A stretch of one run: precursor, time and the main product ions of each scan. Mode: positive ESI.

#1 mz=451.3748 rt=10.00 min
#m/z Intensität
413.266 100
451.376 20
414.267 16
433.375 4
171.005 4
413.066 3
189.015 3
431.278 3

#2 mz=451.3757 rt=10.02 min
#m/z Intensität
413.266 100
451.376 34
414.271 7
212.085 7

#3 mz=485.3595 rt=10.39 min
#m/z Intensität
485.359 100
483.379 27
254.098 23
172.096 22
482.487 11
441.301 10
483.345 10
443.294 7
145.101 7
442.291 6
381.280 6
483.460 5

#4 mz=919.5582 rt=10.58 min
#m/z Intensität
591.260 100
919.556 73
531.235 36
592.268 34
532.244 20
559.231 19
659.288 18
678.301 18
503.244 12
477.262 11
593.272 8
504.250 7
565.248 7
535.265 7
476.262 7
477.296 7
487.238 7
559.292 7
679.306 7
599.275 7
677.297 7
627.262 6
639.286 6
561.243 5
591.338 5
917.599 5
515.244 5
660.294 5

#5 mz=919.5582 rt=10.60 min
#m/z Intensität
591.262 100
919.556 68
592.262 34
531.241 33
678.295 30
677.296 28
659.288 23
559.238 21
560.234 18
660.288 18
476.258 16
503.249 15
532.239 14
504.256 9
593.267 9
563.269 8
679.309 8
492.245 7
515.248 7
574.274 7
608.256 7
869.521 6
477.266 5
516.247 5
594.270 5
565.248 5
573.239 5
518.221 5

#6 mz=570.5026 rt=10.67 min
#m/z Intensität
570.501 100
337.101 7
466.440 7
567.403 6
568.494 6
254.100 5

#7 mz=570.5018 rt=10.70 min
#m/z Intensität
570.501 100
337.110 10
568.438 9
416.341 6
568.581 5
466.428 5
338.110 5
533.424 4

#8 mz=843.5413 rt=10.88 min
#m/z Intensität
503.243 100
565.244 73
843.540 54
566.249 35
504.247 27
567.251 12
522.259 10
839.499 8
491.214 7
521.253 6
337.103 6
505.247 5

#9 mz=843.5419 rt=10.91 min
#m/z Intensität
565.244 100
503.245 84
843.542 56
566.247 47
521.255 38
504.244 19
567.247 16
522.256 13
492.213 13
505.247 12
491.207 9
839.495 8
564.241 6
841.503 6
521.366 6
565.352 5
839.699 5

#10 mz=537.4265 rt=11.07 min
#m/z Intensität
537.427 100
535.408 44
469.322 12
453.784 8
254.280 7
498.225 7
534.503 6
489.807 6
535.542 5
217.199 5
105.071 5
535.325 5

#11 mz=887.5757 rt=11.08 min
#m/z Intensität
887.576 100
591.259 50
609.274 44
608.282 36
549.266 35
592.261 24
531.238 24
550.276 22
548.259 17
827.574 16
828.566 12
532.235 11
559.238 10
610.273 9
607.267 8
551.277 5
503.242 5
869.559 5
593.255 5
829.577 4
459.215 4
515.252 4
560.239 4
475.222 4
608.382 4

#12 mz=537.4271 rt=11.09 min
#m/z Intensität
537.428 100
535.416 19
489.811 5
307.161 5
535.331 5
519.253 5
284.294 5
282.315 4

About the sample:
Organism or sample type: Cyanobacteria
Mass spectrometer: maXis
Project: Cyanobacteria Plate 32 33 34
Tags: cyanobacterial extracts
